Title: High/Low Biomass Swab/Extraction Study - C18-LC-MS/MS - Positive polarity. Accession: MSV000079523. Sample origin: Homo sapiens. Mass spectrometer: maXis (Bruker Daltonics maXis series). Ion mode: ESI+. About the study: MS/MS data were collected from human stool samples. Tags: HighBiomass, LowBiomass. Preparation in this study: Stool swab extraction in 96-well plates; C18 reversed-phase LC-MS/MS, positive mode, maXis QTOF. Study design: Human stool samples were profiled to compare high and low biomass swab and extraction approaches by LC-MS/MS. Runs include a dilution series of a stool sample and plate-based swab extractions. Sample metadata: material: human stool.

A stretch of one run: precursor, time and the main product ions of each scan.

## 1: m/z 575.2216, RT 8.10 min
173.0747 30
178.0084 21
179.1775 20
197.2257 27
202.1083 31
212.1337 22
233.0733 22
233.1067 37
246.0926 24
256.1139 21
261.0790 27
261.1075 77
261.9825 25
263.1100 22
285.1071 21
301.1485 21
309.0943 27
335.2213 32
337.1048 97
338.0999 22
340.3332 20
346.8007 27
350.1744 25
365.1379 100
366.1414 22
397.0468 24
405.9785 22
428.1950 23
437.2066 28
455.3500 21
457.8140 33
459.0400 25
495.2003 25
536.3121 25
565.3237 25
573.4412 99

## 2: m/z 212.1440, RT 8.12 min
105.0410 32
106.0378 20
107.1092 41
109.1020 30
130.0888 51
149.0579 32
151.1011 27
152.0435 24
152.0803 19
152.9397 23
154.8437 10
171.1993 19
177.0972 28
193.1593 35
196.1078 4
199.1151 31
212.1427 100

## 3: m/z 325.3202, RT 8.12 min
83.0847 55
131.1076 50
158.9603 71
168.0506 36
225.1232 37
225.1470 5
237.1463 43
261.8990 27
265.2527 30
267.2836 40
284.2907 51
285.2747 46
289.1669 7
303.2847 28
306.1827 14
308.1863 19
314.2013 35
323.1948 50
323.2644 51
325.3204 100

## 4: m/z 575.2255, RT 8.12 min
124.0877 18
149.0600 19
155.0516 17
183.0492 16
187.0737 16
197.0416 18
224.0743 14
231.1168 13
254.0991 21
255.2112 14
257.0663 12
259.0945 12
261.1086 28
263.1231 16
265.2495 16
302.1985 20
323.9783 19
331.2184 16
333.1970 20
334.7666 14
337.1063 100
338.1007 15
349.2786 22
365.1308 34
366.1383 21
370.9055 19
386.1530 18
404.8739 13
413.3711 19
420.1941 12
493.2823 14
528.4908 15
537.2659 16
550.3729 15
573.4271 40
573.5365 13

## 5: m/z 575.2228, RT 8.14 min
107.9670 30
117.0933 39
136.0711 26
165.0794 25
189.0807 23
189.9538 49
203.0623 41
236.1158 34
252.1904 27
255.0559 36
259.0755 24
259.1299 29
260.0717 23
261.1091 54
262.1166 49
337.1077 100
338.1084 83
348.1243 24
357.2834 45
365.1430 86
366.1451 34
367.1325 26
411.2480 30
415.0103 31
432.8532 51
435.7245 28
442.2144 24
453.2362 37
495.3737 29
539.3608 41
555.1366 28
559.4781 24
570.5176 28
572.2903 32
572.3950 30
573.4343 55

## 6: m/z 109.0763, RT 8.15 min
86.0079 17
98.0145 83
98.9497 39
109.0736 100

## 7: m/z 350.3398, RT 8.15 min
85.0994 91
90.9787 74
109.1042 71
114.0900 68
151.0934 75
151.1477 62
155.1161 66
168.1745 65
171.1136 54
177.1768 62
185.0833 66
197.1619 72
207.2256 60
209.1965 55
222.2184 49
226.9557 43
233.1557 100
237.1434 78
247.0889 23
249.1120 52
303.8982 78
304.2635 68
304.3004 57
307.1614 26
311.2272 72
321.3216 38
322.3417 92
333.3177 68
336.2856 75
348.1837 37
348.2430 57
348.3135 77
348.6587 45

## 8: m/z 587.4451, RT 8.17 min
177.1343 26
185.8900 16
227.1893 20
254.1008 20
268.1075 19
272.0963 21
274.1005 27
284.0945 16
293.1805 20
306.1167 17
319.0410 15
322.3879 15
333.1899 18
337.0916 17
338.1059 16
345.2847 21
360.8961 15
366.1424 26
377.2195 19
380.9085 22
390.3449 25
401.0427 24
403.1796 19
423.9438 24
441.0985 18
500.1418 16
517.3252 20
519.1311 17
550.1959 15
572.2376 20
584.3961 28
584.4345 17
584.4817 21
584.5450 17
584.8527 25
587.4457 100

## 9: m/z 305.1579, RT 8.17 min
85.0975 21
113.0623 26
172.0928 27
173.1010 17
180.9117 23
183.1219 26
189.1653 19
207.1138 20
220.9515 18
224.0595 8
243.8461 20
248.1243 15
261.1596 16
282.3012 12
287.1286 17
289.2719 10
303.2225 18
305.1617 100

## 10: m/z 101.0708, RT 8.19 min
82.9361 23
89.0001 21
91.0317 17
97.0268 38
101.0724 100

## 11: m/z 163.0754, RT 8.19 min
105.0341 87
119.9698 41
144.9668 42
148.0882 49
152.8216 5
163.0773 100

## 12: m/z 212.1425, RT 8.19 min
93.0574 16
130.0861 25
149.0595 25
149.1474 10
153.0970 27
162.0609 18
169.1012 18
184.0889 17
212.1426 100

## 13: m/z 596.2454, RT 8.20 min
131.0757 25
184.8856 26
185.1019 22
186.1204 28
210.2125 18
212.1801 29
233.0734 18
251.1208 18
254.1078 41
255.0968 19
256.1107 29
257.1172 16
257.1395 24
267.0463 17
268.1358 17
283.1534 27
302.0359 25
337.1014 35
338.1041 22
339.8054 20
355.1702 26
365.1347 100
366.1322 90
367.1454 16
390.7729 17
427.3768 17
438.1468 25
451.9075 22
460.2251 23
461.8345 17
488.1776 20
494.8554 16
498.9505 26
559.5150 16
593.2291 20
594.4984 24

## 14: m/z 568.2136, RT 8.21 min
158.9553 7
163.9012 8
172.0995 9
200.9682 7
224.0208 12
240.1532 7
244.8561 6
246.0616 8
249.9660 10
252.1428 7
253.1003 7
254.0962 44
255.0588 10
255.1028 8
259.1009 7
283.1469 7
287.1522 8
289.1738 7
311.3112 10
329.2278 7
337.1046 100
338.1093 27
356.2541 9
361.9090 8
372.1357 9
419.2451 9
426.9785 9
430.2962 9
430.9109 7
437.9057 7
471.2393 10
474.1397 7
504.3657 7
506.8513 10
563.3264 9
566.6249 12

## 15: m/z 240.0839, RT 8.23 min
78.0756 42
80.9458 45
85.1031 34
98.1051 53
105.0310 28
106.0380 30
109.1001 28
129.1031 27
137.1331 33
145.0988 47
153.1982 22
158.0783 68
163.0727 46
166.0644 34
172.0976 100
173.0986 35
186.2238 40
198.1319 53
201.1123 51
211.2461 49
223.1114 31
240.0855 29

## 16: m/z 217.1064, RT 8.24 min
95.0455 8
105.0310 26
115.0797 46
130.0967 23
136.0735 28
144.0994 13
158.0876 43
158.9680 43
160.0956 22
172.0930 27
175.1002 34
201.7669 32
208.1970 3
215.1331 39
217.1058 100

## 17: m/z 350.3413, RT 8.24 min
95.0915 36
114.0922 38
125.1355 25
132.9835 34
140.1389 33
162.9102 38
195.0987 35
213.0473 24
217.0474 21
219.1762 21
221.1439 23
225.2011 29
226.9499 20
233.1193 39
235.2034 24
254.0061 3
265.1560 32
291.1588 30
295.1245 18
305.2585 24
308.1903 16
309.3292 28
315.0799 23
315.1858 20
322.3240 29
331.2949 29
334.3162 43
335.2621 27
350.3380 100

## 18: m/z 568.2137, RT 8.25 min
89.0603 10
107.9670 11
172.0887 11
177.1161 13
186.1098 9
195.0431 8
219.1201 12
225.1085 8
246.1367 10
252.1241 9
254.0996 26
255.1480 16
261.1084 8
307.1057 9
310.1689 10
311.2623 13
313.2825 14
327.2248 8
330.2390 9
337.1045 100
337.1832 10
338.1116 29
350.8227 10
362.8404 12
365.1442 19
366.1481 11
380.2184 10
402.3819 15
465.1739 8
505.3713 10
524.4269 8
531.3290 10
547.3738 9
566.2848 12
566.3984 8
566.6208 9

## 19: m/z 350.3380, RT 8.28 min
135.1195 36
151.0938 27
151.9602 30
153.0602 21
175.1105 23
181.0481 18
195.1707 21
198.1820 21
208.0877 26
209.0755 26
210.0541 18
210.0944 16
215.0599 16
223.1379 14
228.0891 21
230.1627 18
233.0917 17
238.1884 24
250.1358 22
252.2596 15
253.0876 16
254.1388 21
264.1723 28
277.1669 18
279.0635 23
282.1408 26
291.1007 15
299.2335 24
303.3055 25
307.1786 24
313.2013 15
324.1788 18
333.1608 18
333.2225 25
350.3427 100

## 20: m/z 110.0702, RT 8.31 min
90.5070 39
92.2689 20
99.5142 74
108.5183 43
110.0712 100

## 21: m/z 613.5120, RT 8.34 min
98.0203 32
167.0340 18
172.0874 29
179.8781 31
224.0772 25
225.0723 24
239.0789 24
249.1085 17
278.0313 18
281.0530 19
284.1982 17
303.1495 24
316.1389 24
325.0204 33
329.2435 100
330.2408 67
337.1120 52
337.3250 29
341.0195 26
343.1818 24
346.2160 24
361.0281 21
365.1411 38
430.2918 31
443.2763 21
457.2060 18
457.3931 37
480.7993 25
481.8636 28
487.3871 24
543.2270 22
547.4241 18
567.2116 19
597.4203 17
597.5029 27
611.8960 26

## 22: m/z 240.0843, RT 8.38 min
95.0841 30
99.0446 31
105.0329 39
109.0999 42
113.0961 29
125.1353 38
133.0934 27
139.0933 40
151.8181 34
158.0817 23
163.0715 43
164.0871 50
172.0963 60
172.1153 38
182.0929 40
183.0708 31
198.0701 34
198.2100 27
225.1411 50
240.0858 100

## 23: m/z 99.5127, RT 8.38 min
97.0073 38
99.5132 100

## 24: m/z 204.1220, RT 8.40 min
101.0573 43
117.9769 33
130.0882 30
135.9898 36
156.9936 22
161.0695 50
163.9979 38
180.9143 29
187.1009 17
188.1139 36
204.1221 100

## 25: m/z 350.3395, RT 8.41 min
97.1012 27
107.0845 28
109.1040 25
111.1215 29
122.0893 25
155.1184 20
174.8737 11
196.1718 26
212.1976 22
230.0842 16
233.0734 33
249.0709 26
254.1102 25
265.1588 18
267.1666 18
269.8576 15
280.2803 24
283.1569 24
291.3042 20
293.1565 19
304.2618 32
306.1722 15
308.3340 24
309.2798 30
309.9269 14
315.1853 25
329.1700 15
330.0363 26
331.3161 15
333.0046 12
334.2066 20
336.3290 20
348.2055 26
348.3191 20
350.3397 100

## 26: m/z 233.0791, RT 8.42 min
80.9493 25
87.0478 18
96.9212 28
105.8476 2
119.9547 22
130.0875 30
149.1014 25
159.1510 5
160.9771 22
163.0979 37
172.0970 56
173.1001 47
176.0511 20
190.9030 25
191.0652 22
191.1229 26
205.7855 16
215.1300 18
233.0790 100

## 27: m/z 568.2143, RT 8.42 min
85.1049 12
128.1626 13
144.1112 11
172.1032 16
182.0769 9
194.0807 9
206.1108 10
217.8564 17
218.1148 11
239.1284 9
241.0322 11
253.0878 13
254.0984 18
255.1165 12
256.0537 10
256.2351 9
269.1463 10
273.0286 11
331.2585 9
335.2010 8
337.1060 100
338.1055 39
339.1162 9
339.1683 10
339.3368 11
365.1275 11
407.3623 10
418.0778 10
429.1053 10
469.3769 9
510.8476 9
515.7980 8
532.8651 10
553.5682 8
566.4738 10
566.5353 9

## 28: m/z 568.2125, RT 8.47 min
125.1309 9
137.1353 14
172.0984 11
175.0553 15
175.1342 10
184.8911 23
190.0661 11
236.1462 8
251.1200 9
254.1015 25
255.0747 13
261.1132 11
267.2707 9
272.7132 10
279.2097 9
315.2984 15
318.1290 9
331.8231 9
337.1031 100
337.3144 8
338.1054 33
339.1128 10
360.7678 10
361.9204 9
377.2195 10
389.3282 9
405.3583 10
434.8573 9
455.1935 10
492.4042 12
525.1142 9
527.9747 12
532.1080 10
551.4510 9
566.2938 14
566.5115 9

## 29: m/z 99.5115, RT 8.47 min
82.9362 47
97.0123 100

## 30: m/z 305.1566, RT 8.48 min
137.8860 1
162.9050 13
173.1063 13
176.0326 12
190.1044 9
207.1350 16
211.9081 18
216.1284 10
218.0824 4
230.8389 4
234.1706 10
235.9080 3
238.0811 14
261.2335 11
281.0665 14
286.1255 9
289.2753 11
293.0886 13
303.1463 19
303.2744 5
303.2987 15
305.1543 100

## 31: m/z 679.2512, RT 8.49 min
153.1782 5
172.1006 5
200.9513 6
204.7570 4
222.0462 6
248.2620 5
255.1540 6
262.8652 5
265.2624 5
269.2309 4
293.2280 5
296.3549 4
337.1065 46
337.1453 11
338.1102 10
339.1058 5
343.9042 4
355.2865 6
365.1353 100
366.1426 25
368.1652 4
389.2457 4
414.1354 5
439.2195 7
504.0977 4
553.3293 4
597.2650 4
607.3968 5
642.4153 5
659.1014 6
663.4539 7
676.4720 9
676.5153 5
676.9373 6
677.4340 5
677.5375 4

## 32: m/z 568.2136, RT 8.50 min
167.0469 11
167.9089 11
172.0927 23
175.0526 13
177.1104 14
178.0961 12
181.1952 13
184.8926 29
194.0723 16
218.9729 15
228.0711 13
252.1301 12
253.0781 11
254.1026 28
255.0683 11
262.1263 13
274.1761 13
318.0757 13
336.8798 11
337.0441 14
337.1053 100
337.1689 12
338.1051 44
339.1115 24
339.2413 13
339.9484 11
349.2043 11
352.1194 11
354.2716 12
359.3076 11
394.2354 13
428.0349 11
433.1258 11
445.2880 11
547.7221 16
562.9158 16

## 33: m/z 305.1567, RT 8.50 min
80.9492 43
83.0521 34
113.0580 29
174.9737 27
189.0805 34
192.1493 50
217.1145 24
219.1759 41
224.0892 31
230.0903 24
231.1470 38
246.1146 24
251.1997 32
258.0873 30
260.1773 36
265.1394 25
272.1323 12
273.7747 4
286.2802 28
287.1588 38
303.1469 40
305.1577 100

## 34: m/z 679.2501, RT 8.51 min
89.0565 6
163.0806 6
184.1701 5
208.1854 7
221.0610 6
240.0855 7
243.0949 7
247.2514 5
254.0914 4
261.1051 6
271.2673 4
293.2657 6
312.9341 5
315.2173 5
337.0407 5
337.1049 77
338.1088 19
338.3340 5
339.1111 10
340.3480 6
343.2080 5
352.3510 5
365.1370 100
365.2643 6
366.1409 21
367.1418 4
368.1441 5
368.3711 6
369.0014 5
440.2389 6
623.3599 6
631.8521 7
663.4548 5
675.9059 4
676.4586 6
677.4950 8

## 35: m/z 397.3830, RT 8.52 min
97.1016 33
109.1004 29
120.0897 33
123.1219 22
126.1382 26
167.0856 22
186.1179 33
191.1751 30
192.1770 39
198.0618 22
210.1810 29
211.0784 24
215.1851 28
254.1006 24
255.0844 23
262.2533 28
275.2737 32
289.2010 22
289.2990 28
314.1628 25
328.3123 33
331.1463 25
335.1672 28
337.0954 29
338.3440 50
338.3816 34
349.1897 33
349.2640 33
350.3684 26
351.2062 22
373.3374 26
378.3210 22
379.2613 23
380.2919 22
395.4023 26
397.3869 100

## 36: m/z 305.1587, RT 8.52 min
138.9059 19
162.9022 18
163.9064 19
181.1204 15
199.1657 14
204.8881 19
220.0777 22
239.1223 19
244.0853 13
248.1401 8
249.1213 19
289.1435 11
291.1687 20
303.1409 28
305.1563 100

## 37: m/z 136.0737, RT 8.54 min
90.9181 25
136.0765 100

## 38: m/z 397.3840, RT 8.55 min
97.1045 95
98.1073 92
109.1001 92
121.1012 67
123.1242 59
139.1663 51
147.0139 72
147.1164 70
148.1176 45
161.1310 55
172.0931 45
173.0699 73
175.0056 48
175.1438 54
184.8887 61
185.8904 60
203.1986 40
207.2172 63
210.0689 43
235.2431 59
240.2338 48
243.2116 86
254.0943 66
255.0974 64
270.9142 53
314.2971 49
315.2989 47
331.1974 48
337.1032 70
338.3412 55
352.3515 57
395.2830 45
395.3447 100
395.3818 51
395.4372 53
397.3782 60

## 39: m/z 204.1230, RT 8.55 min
91.9828 31
101.0593 27
135.0966 41
141.0537 32
145.0845 59
145.1036 41
148.0948 39
148.9026 6
158.0854 37
162.1069 30
162.9063 25
163.1337 20
164.0670 23
164.0976 22
175.1319 18
181.0029 21
181.9752 37
184.9104 34
187.0796 35
197.9893 37
204.1264 100

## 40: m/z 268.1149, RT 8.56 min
90.9752 14
95.0843 19
97.1034 10
98.1052 14
101.0606 13
107.0682 14
109.1001 14
146.1064 13
148.1466 6
160.0554 13
166.0952 11
170.2177 8
172.0961 40
173.0620 5
173.1065 11
174.0810 4
186.0801 11
186.1123 55
193.1183 10
194.0755 9
195.1182 13
197.1118 10
197.1564 5
199.0986 8
208.1168 12
210.1265 10
211.0873 12
221.9222 14
227.1267 14
231.1776 10
241.9532 13
242.1295 11
249.1467 15
266.1671 9
268.1155 100
